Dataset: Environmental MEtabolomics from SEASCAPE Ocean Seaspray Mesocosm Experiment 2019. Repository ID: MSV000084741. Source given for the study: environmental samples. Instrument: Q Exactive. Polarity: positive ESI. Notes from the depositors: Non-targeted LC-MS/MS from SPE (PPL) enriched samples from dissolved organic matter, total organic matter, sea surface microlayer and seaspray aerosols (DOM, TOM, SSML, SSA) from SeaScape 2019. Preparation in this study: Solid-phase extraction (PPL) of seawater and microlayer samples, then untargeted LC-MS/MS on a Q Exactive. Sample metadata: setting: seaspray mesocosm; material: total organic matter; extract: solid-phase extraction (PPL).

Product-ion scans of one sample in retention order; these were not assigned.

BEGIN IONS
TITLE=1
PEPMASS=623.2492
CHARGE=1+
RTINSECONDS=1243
564.2567 3
563.2607 9
551.2795 4
536.2413 100
536.1755 8
524.2535 4
521.2295 4
519.2396 9
503.2207 3
502.2359 6
501.2297 10
492.2534 8
491.2186 40
478.2447 4
477.2289 22
475.2552 3
433.2436 3
312.2098 4
END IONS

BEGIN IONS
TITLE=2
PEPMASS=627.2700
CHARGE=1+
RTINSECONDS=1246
567.2701 66
549.2419 20
540.2808 100
539.2596 45
538.2603 15
525.2564 32
523.2613 58
522.2719 11
505.2512 32
504.2576 10
496.2882 10
495.2666 53
494.2782 14
468.2427 29
467.2370 48
466.2343 27
453.2200 34
452.2170 15
END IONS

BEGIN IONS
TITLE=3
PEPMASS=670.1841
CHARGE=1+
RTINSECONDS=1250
617.3022 13
582.1898 24
565.1830 59
564.1616 84
536.1474 29
509.1433 23
509.0628 14
460.3624 100
446.3457 88
442.3619 45
428.3454 44
341.1642 14
283.2871 15
167.9155 18
144.1024 34
108.0616 15
100.1123 25
81.9611 20
END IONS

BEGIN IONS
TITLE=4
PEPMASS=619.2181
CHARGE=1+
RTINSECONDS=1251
533.2313 20
532.2273 49
532.1472 6
515.2241 9
499.2239 15
498.2176 31
497.1970 20
489.2240 11
488.2330 36
487.2118 26
473.2314 38
472.2253 100
472.1700 8
471.2170 22
470.2092 6
457.2017 7
444.2278 6
443.2227 11
END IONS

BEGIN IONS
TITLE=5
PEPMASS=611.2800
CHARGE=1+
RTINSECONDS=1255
593.2854 36
579.2714 16
561.2566 61
552.2639 41
551.2581 29
543.2444 9
533.2448 100
532.2565 14
523.2706 12
517.2494 42
515.2518 11
506.2342 8
505.2545 19
501.2314 8
487.2417 35
478.2380 16
477.2296 10
461.2238 12
END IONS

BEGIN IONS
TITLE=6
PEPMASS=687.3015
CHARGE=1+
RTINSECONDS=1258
627.3057 35
601.3204 23
600.3156 67
583.3108 82
569.2943 26
556.3018 28
555.2965 33
554.2657 33
553.2616 100
552.2855 20
551.2662 67
514.2565 32
513.2501 45
500.2527 25
499.2330 41
470.2668 51
469.2590 53
455.2428 25
END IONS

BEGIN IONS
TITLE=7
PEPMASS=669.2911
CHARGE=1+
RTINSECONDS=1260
583.3057 100
582.3031 58
568.2640 49
567.2778 31
566.3019 22
566.1588 19
554.1207 28
552.2702 49
551.2807 30
538.3008 17
534.2602 23
533.2680 14
524.2513 74
523.2476 58
510.2603 17
510.1424 15
509.2668 16
480.2880 19
END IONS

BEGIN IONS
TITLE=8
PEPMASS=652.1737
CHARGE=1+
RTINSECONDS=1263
592.1740 100
592.0793 11
565.1478 9
564.1762 13
551.1279 7
550.1594 32
547.1371 29
546.1642 36
536.1791 7
535.1613 20
533.1545 23
522.1600 7
520.1465 60
519.1754 6
507.1391 7
505.1453 12
494.1518 16
159.0766 7
END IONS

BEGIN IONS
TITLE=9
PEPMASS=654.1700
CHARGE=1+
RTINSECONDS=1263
604.2863 24
603.2830 45
595.1779 18
594.1743 76
593.1768 38
576.2877 50
575.2847 84
552.1583 30
551.1465 16
549.1431 29
548.1462 39
547.1567 16
544.2592 50
543.2389 100
537.1624 26
535.1561 23
522.1303 53
521.1528 24
END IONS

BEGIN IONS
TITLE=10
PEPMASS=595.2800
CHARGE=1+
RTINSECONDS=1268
567.3063 4
566.2677 3
563.2742 2
536.2665 3
535.2615 100
535.1971 10
535.1613 6
534.2593 18
533.2725 8
507.2437 6
494.2582 4
493.2661 2
475.2520 3
463.2414 7
462.2348 10
461.2269 7
449.2231 3
448.2282 2
END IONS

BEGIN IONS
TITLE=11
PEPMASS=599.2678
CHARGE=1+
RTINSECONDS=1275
566.2534 9
555.2966 23
552.2914 30
552.2090 3
537.2689 4
508.2838 8
493.2732 4
479.1895 6
476.2703 3
465.2284 100
465.1749 7
453.2202 3
421.2394 9
133.1013 3
121.1017 3
109.1015 3
95.0859 3
89.0599 3
END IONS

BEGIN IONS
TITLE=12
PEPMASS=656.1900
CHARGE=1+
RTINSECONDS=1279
597.1934 3
596.1890 12
581.1606 2
580.1580 5
555.1801 2
554.1746 4
539.1838 2
524.1420 4
523.1343 47
523.0706 4
523.0372 3
522.1315 100
522.0681 8
522.0347 5
521.1350 4
497.1540 3
496.1521 15
495.1651 2
END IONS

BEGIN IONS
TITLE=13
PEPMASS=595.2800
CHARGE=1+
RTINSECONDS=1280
567.2889 4
566.2606 2
536.2792 2
535.2610 100
535.1943 7
535.1593 5
534.2590 14
533.2721 5
507.2276 4
495.1575 8
494.2597 4
493.2632 2
463.2401 7
462.2326 9
461.2290 6
449.2312 2
447.2234 2
END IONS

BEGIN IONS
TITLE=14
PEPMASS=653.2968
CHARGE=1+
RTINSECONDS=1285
635.3094 6
621.2930 6
595.3058 37
594.3024 100
594.2076 11
580.2855 20
579.2780 9
578.3015 6
577.2993 18
550.2688 18
549.2651 49
533.2578 9
508.2445 23
507.2386 29
494.2356 9
493.2222 28
480.2516 7
465.2278 12
END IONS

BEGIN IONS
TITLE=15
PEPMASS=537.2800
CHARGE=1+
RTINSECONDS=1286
522.2535 6
519.2655 6
510.2849 6
509.2822 100
509.2210 6
509.1902 6
508.2958 20
508.2452 7
507.2485 6
465.2914 8
463.2387 8
462.2455 3
449.2238 26
448.2196 11
437.2601 35
436.2569 21
435.2528 8
435.2136 4
END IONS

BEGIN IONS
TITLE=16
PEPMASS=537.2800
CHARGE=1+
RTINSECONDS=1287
537.2766 100
522.2541 1
519.2787 1
510.2852 1
509.2821 19
508.2942 4
508.2423 1
507.2465 1
491.2815 1
465.2919 2
463.2394 2
462.2462 1
449.2231 4
448.2226 2
437.2604 7
436.2572 4
435.2557 2
422.2440 1
END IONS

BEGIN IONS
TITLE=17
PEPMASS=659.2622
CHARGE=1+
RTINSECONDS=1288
616.3011 21
615.2977 81
613.2812 28
599.2646 24
587.2598 34
586.2553 100
579.3159 25
571.2305 18
550.2739 18
547.2888 21
542.2607 30
527.2366 14
513.2062 18
506.2675 22
500.2083 31
499.1893 74
456.1993 14
455.1990 31
END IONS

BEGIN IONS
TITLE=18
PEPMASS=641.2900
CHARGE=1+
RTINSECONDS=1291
581.2891 42
563.2776 28
554.2993 100
553.2938 36
539.2743 35
537.2946 88
536.2913 14
525.2553 16
510.3051 16
509.2828 53
508.2969 16
505.2664 48
467.2366 58
466.2329 28
453.2201 18
424.2617 14
423.2472 26
422.2415 18
END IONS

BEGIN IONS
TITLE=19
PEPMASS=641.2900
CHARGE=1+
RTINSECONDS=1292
581.2884 41
563.2758 24
554.2980 100
553.2762 33
539.2722 28
537.2778 85
536.2885 13
535.2850 14
510.2889 18
509.2830 48
508.2939 15
505.2526 41
504.2477 17
468.2446 15
467.2366 52
466.2326 29
453.2192 18
423.2474 28
END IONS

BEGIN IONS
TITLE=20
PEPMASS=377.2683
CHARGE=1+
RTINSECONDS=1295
377.0904 100
376.1700 7
376.0863 52
376.0130 1
END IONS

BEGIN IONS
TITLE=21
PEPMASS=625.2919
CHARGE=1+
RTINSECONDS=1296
607.2827 16
593.2863 7
575.2725 30
566.2795 14
565.2891 6
547.2606 100
547.1922 7
546.2730 12
545.2615 6
537.2755 21
536.2886 5
519.2452 6
505.2541 11
501.2175 10
487.2445 7
461.2315 5
424.2562 6
423.2513 6
END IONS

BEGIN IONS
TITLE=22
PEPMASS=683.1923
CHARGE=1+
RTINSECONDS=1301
624.2018 16
597.2086 24
596.2040 100
596.1107 10
578.1573 11
565.1788 20
564.1581 89
554.1376 11
553.1409 14
549.1458 9
537.1453 25
536.1264 64
535.1591 12
510.1310 10
509.1376 23
508.1331 34
482.1538 17
481.1472 10
END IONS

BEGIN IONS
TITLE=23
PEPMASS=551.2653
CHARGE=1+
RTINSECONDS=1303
537.2498 10
536.2596 14
534.2751 34
533.2708 82
522.2388 13
508.2789 39
508.1328 21
507.2755 100
502.2320 20
501.2288 44
479.2422 23
478.2361 69
477.2283 29
476.2557 20
475.2512 57
465.2244 12
434.2435 12
433.2382 10
END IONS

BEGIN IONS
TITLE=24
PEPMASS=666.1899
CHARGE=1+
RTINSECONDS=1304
607.1355 5
606.1913 100
606.0925 13
578.1927 16
574.1517 5
548.1782 5
547.1715 19
546.1636 56
534.1484 17
533.1550 26
531.1351 8
520.1464 51
518.7511 5
518.1609 6
517.1224 8
506.1663 10
505.1552 7
176.0024 5
END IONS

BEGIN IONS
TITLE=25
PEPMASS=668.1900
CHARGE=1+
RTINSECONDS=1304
609.1931 28
608.1909 100
608.0906 13
607.1940 41
580.1935 16
550.1706 10
549.1575 34
548.1476 63
547.1509 24
536.1466 27
535.1570 35
534.1409 19
523.1324 13
522.1453 52
521.1548 24
520.1606 15
508.1519 16
507.1488 13
END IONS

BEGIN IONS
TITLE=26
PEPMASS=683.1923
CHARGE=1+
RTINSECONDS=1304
624.2036 9
597.2104 27
596.2076 100
596.1118 13
578.1594 11
565.1816 23
564.1771 86
564.0895 10
563.1675 9
548.1461 6
537.1481 17
536.1437 65
536.0623 6
535.1591 12
509.1503 11
508.1326 38
482.1519 17
481.1454 10
END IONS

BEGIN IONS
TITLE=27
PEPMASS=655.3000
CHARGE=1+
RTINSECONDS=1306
595.3013 33
577.2726 17
568.2964 100
567.2909 51
566.3033 12
563.2711 14
553.2720 63
551.2928 33
539.2738 31
523.3012 21
509.2841 39
505.2522 28
481.2513 47
480.2564 15
467.2350 27
466.2401 16
423.2531 14
236.1492 36
END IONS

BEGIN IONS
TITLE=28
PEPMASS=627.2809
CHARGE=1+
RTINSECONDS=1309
599.3102 8
595.2859 9
584.3162 24
583.3133 62
583.2194 8
552.2861 36
551.2838 100
551.1992 12
537.2620 7
521.2731 6
508.2495 7
506.2275 15
505.2376 34
504.2297 6
500.2416 10
493.2003 15
469.2619 8
75.0439 9
END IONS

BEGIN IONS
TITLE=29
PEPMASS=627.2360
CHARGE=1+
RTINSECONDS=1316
599.2634 3
592.2880 3
591.2830 3
568.2378 29
568.1501 3
567.2339 100
567.1451 10
567.1052 6
539.2007 9
531.2393 4
521.2104 4
503.2571 3
495.1925 9
494.1872 11
493.1914 4
481.1812 6
460.2316 3
459.2155 11
END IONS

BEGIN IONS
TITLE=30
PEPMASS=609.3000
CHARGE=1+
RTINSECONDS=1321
581.3193 3
577.2872 3
549.2764 100
549.2074 7
549.1711 5
548.2748 13
547.2749 5
522.1514 2
507.2383 3
507.1309 2
495.1558 14
494.1643 2
489.2657 2
475.2415 4
463.2403 9
462.2328 8
461.2269 5
449.2326 2
END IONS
